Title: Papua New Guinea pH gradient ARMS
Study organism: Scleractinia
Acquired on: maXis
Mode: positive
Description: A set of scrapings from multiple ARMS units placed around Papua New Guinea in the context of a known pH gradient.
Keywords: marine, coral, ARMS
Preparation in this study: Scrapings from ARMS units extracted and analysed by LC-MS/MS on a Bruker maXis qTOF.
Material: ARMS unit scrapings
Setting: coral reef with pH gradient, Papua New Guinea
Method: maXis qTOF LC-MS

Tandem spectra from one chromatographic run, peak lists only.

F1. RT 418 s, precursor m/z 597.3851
159.1170:10.8
269.0807:11.6
293.1614:10.4
305.1498:10.6
325.2284:13.0
331.2341:11.4
348.2129:18.2
377.0990:11.8
409.1620:18.6
537.3130:13.3
594.3168:14.9
595.2484:10.8
595.3065:13.5
597.3807:100.0

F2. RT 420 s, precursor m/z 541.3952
95.1057:15.4
191.0968:16.3
251.1229:100.0
252.1300:31.5
371.2596:17.8
389.2647:73.1
390.2670:15.0
397.3023:19.9
457.3280:29.2
458.3331:15.9
479.3460:27.7
480.3321:15.9
481.3675:15.9
539.3714:18.7

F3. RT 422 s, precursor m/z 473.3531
95.0844:56.0
119.0862:57.0
136.1242:56.0
139.1102:100.0
165.0863:54.0
205.1568:83.0
213.1645:64.0
218.1593:60.0
224.0631:54.0
267.2065:62.0
300.9607:57.0
308.8597:65.0
382.2795:55.0
455.3606:74.0

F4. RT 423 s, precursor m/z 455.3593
105.0706:32.4
107.0826:23.0
109.1009:18.2
119.0853:19.0
121.1000:25.0
133.1016:22.7
135.1156:100.0
147.1141:20.4
149.1278:29.1
173.1306:18.9
175.1467:43.6
187.1446:17.4
189.1597:19.7
205.1582:22.2

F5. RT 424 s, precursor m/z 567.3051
105.0716:5.6
226.9494:10.6
303.1849:6.3
322.3475:5.6
448.2997:6.6
495.2611:7.5
496.3459:13.3
497.3597:11.8
505.1111:7.5
523.3389:11.8
547.3212:7.3
554.5546:6.8
565.3753:11.4
567.2973:100.0

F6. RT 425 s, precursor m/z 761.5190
105.0716:9.5
115.0746:7.8
147.1114:7.8
288.9200:10.7
289.1535:9.8
309.2237:9.3
315.2266:8.5
421.9082:8.3
495.3452:100.0
496.3465:49.8
497.3564:12.5
551.8443:10.0
665.2233:8.2
680.4313:11.2

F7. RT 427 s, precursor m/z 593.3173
161.1290:39.6
184.0702:35.1
254.1361:35.1
262.2426:37.7
294.1667:40.3
297.2332:35.7
317.1429:100.0
318.1506:45.5
325.0832:39.0
325.1376:46.1
327.2254:36.4
449.2904:38.3
505.2855:40.3
509.3239:37.7

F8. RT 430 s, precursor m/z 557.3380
171.0645:17.3
182.0777:21.3
200.1094:19.2
288.9203:17.9
299.1924:16.4
434.3031:16.4
462.3351:18.5
493.7568:16.4
533.2807:22.8
538.4901:17.3
549.8411:17.9
554.3303:16.4
555.3665:52.0
557.3318:100.0

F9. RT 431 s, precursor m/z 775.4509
90.9768:2.5
213.1587:2.3
339.1892:8.8
340.1887:3.4
357.2018:5.9
399.2120:100.0
399.3542:2.6
400.2150:23.9
401.1716:2.7
401.2205:6.4
417.2249:21.2
418.2329:5.5
483.3914:2.4
513.3964:2.4

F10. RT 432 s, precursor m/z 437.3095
121.1013:28.6
163.1129:28.6
167.0276:27.6
174.1337:28.1
186.9188:34.2
191.0473:27.6
219.1774:30.6
282.8961:31.1
331.2551:32.6
339.1900:29.6
357.2130:45.7
381.1321:30.1
399.2150:100.0
435.1404:30.1

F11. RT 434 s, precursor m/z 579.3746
105.0656:4.9
135.0784:4.6
201.1625:6.7
219.1707:44.8
220.1758:5.5
220.9405:5.3
249.1923:4.6
283.2048:5.2
300.9631:4.6
301.1763:100.0
302.1761:16.7
313.1386:6.6
319.1859:5.3
577.4005:6.5

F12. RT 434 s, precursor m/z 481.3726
164.9179:46.2
191.1014:100.0
204.0561:48.7
224.1469:44.5
313.2480:89.1
329.2420:98.3
330.2516:81.5
356.1949:44.5
378.2014:58.0
397.3116:74.0
398.2944:72.2
441.3493:46.2
465.3700:46.2
479.2296:49.6

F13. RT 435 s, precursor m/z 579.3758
125.1380:12.3
149.1340:12.0
158.9689:13.3
162.0653:13.3
219.1717:52.9
241.1560:23.6
256.1551:12.7
301.1420:12.7
301.1748:100.0
302.1803:41.8
309.1366:13.6
355.7068:12.5
407.2040:13.3
576.4088:26.3

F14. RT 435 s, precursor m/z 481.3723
138.0608:21.5
191.1003:31.5
192.1303:21.5
226.1477:20.1
257.1595:22.1
263.9183:19.5
285.7324:25.2
307.0337:19.5
313.2531:34.9
397.3167:24.8
463.3524:22.5
464.3615:21.5
479.2262:60.1
481.3654:100.0

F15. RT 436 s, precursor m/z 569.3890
137.1340:57.5
163.0701:55.3
225.0656:62.8
226.9550:89.4
234.1332:64.9
289.1531:63.8
319.1507:60.7
330.1521:76.6
358.2148:59.6
455.3693:56.4
475.2320:56.4
509.3625:100.0
534.7927:60.7
567.2659:77.7

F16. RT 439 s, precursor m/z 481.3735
175.1078:7.9
191.1024:19.3
192.1082:3.1
313.2481:33.8
314.2520:6.9
329.2448:63.6
330.2485:12.0
341.2437:11.4
342.2444:5.3
397.3059:25.4
398.3109:4.3
463.3560:6.6
464.3587:3.0
481.3669:100.0

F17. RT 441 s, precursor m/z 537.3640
193.1502:9.5
194.9356:9.2
233.1239:9.4
247.7656:9.7
255.2171:9.1
262.9274:13.9
298.2338:10.1
311.2336:10.4
369.2496:10.3
477.3304:50.4
478.3222:14.5
479.3484:16.2
505.3459:9.2
537.3569:100.0

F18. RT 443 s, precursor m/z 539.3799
189.1678:18.2
200.9478:32.2
231.1308:79.4
259.1564:21.4
327.2274:32.8
396.0243:20.6
402.2731:23.3
477.3326:88.9
478.3413:60.2
479.3466:100.0
479.4230:25.2
480.3583:35.8
483.3795:26.3
537.3635:19.0

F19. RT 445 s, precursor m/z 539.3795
158.9589:19.0
198.0876:20.9
327.2208:29.9
388.2530:27.5
394.8889:22.4
477.3348:32.9
478.3427:33.5
479.3547:67.4
480.3571:35.4
481.3560:19.3
483.3769:100.0
497.2727:19.0
515.9717:24.2
537.2601:22.4

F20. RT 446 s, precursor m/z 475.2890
98.9737:74.6
107.0846:80.9
109.0999:79.3
157.0976:73.0
173.0774:88.8
178.0639:88.8
183.1105:98.4
261.1129:100.0
277.1354:87.3
303.1854:87.3
308.2066:92.0
405.2386:76.2
473.2947:92.0
473.3986:93.6

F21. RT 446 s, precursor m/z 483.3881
91.0551:3.5
175.1155:4.0
191.1060:5.2
215.1721:3.6
275.0428:3.4
280.8459:3.5
289.1343:4.0
337.3007:3.3
341.2389:7.3
398.3119:3.3
441.3379:3.7
443.2423:4.9
481.3698:7.5
483.3835:100.0

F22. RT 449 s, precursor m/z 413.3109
97.0654:45.0
105.0699:28.5
107.0882:23.9
109.0632:100.0
151.1168:23.7
157.1003:24.2
173.1285:36.1
175.1481:23.4
211.1419:19.1
251.1736:21.5
269.1975:22.7
271.2034:37.5
347.1953:99.5
367.2981:25.6

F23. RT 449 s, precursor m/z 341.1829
137.0271:23.1
165.0190:20.8
165.0920:21.8
177.0565:27.1
180.0536:24.4
183.0388:24.8
205.0556:40.9
211.0643:20.8
231.1073:22.4
241.1531:25.1
242.0688:37.3
251.0946:25.1
273.1250:23.1
341.1786:100.0

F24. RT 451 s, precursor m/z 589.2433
119.0866:6.9
138.1265:6.3
246.0515:6.1
272.1785:6.9
294.1267:6.9
337.1176:6.3
437.2633:8.7
439.2478:16.1
463.2908:6.1
507.3097:100.0
508.3175:59.4
509.3173:10.0
511.0430:6.3
570.4486:7.3

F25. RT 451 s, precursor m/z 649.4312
219.0958:16.2
226.9479:30.4
289.1577:14.8
294.9396:16.2
323.1988:24.1
325.1990:27.2
335.2748:15.4
347.1959:100.0
348.1974:42.6
367.2974:13.9
403.1984:14.2
428.1501:16.5
472.3865:18.0
567.3347:14.5

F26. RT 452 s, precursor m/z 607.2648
105.0762:7.2
183.1057:8.3
226.9393:8.1
319.1520:7.8
320.0947:7.6
323.1893:9.2
547.2283:9.1
548.2389:12.0
574.3780:8.2
579.2552:10.1
580.2711:8.3
591.7064:7.9
605.3165:7.3
607.2577:100.0

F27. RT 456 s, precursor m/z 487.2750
147.0788:23.3
149.0950:14.2
175.1509:15.5
191.1757:63.6
241.1918:17.3
257.2232:14.6
285.2184:100.0
286.2268:19.0
303.2313:56.6
304.2310:17.0
325.2118:39.6
326.2094:19.4
385.2299:44.3
427.2451:16.4

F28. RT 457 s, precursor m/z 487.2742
121.0653:28.4
123.0809:25.6
149.1360:26.4
163.1456:25.6
191.1799:80.6
229.1947:24.5
257.1887:20.2
267.2095:20.4
285.2215:100.0
303.2296:52.7
325.2114:21.7
326.2138:22.2
385.2440:36.7
427.2472:38.2

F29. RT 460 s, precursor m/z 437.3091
107.0863:56.4
119.0836:49.3
123.0808:46.9
125.0947:56.4
133.0977:98.6
135.1170:73.7
147.1164:100.0
173.1278:53.1
187.1521:64.6
197.1292:49.8
227.1809:64.6
245.1902:67.9
269.2286:50.2
285.2180:68.9

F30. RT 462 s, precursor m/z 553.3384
133.1043:7.2
166.0675:8.6
211.1474:7.0
247.0700:6.8
281.0855:8.0
299.2375:7.9
337.1538:7.0
372.2377:7.3
483.3289:8.6
483.3596:10.4
489.3932:7.0
550.2495:9.2
551.2554:14.2
553.3304:100.0
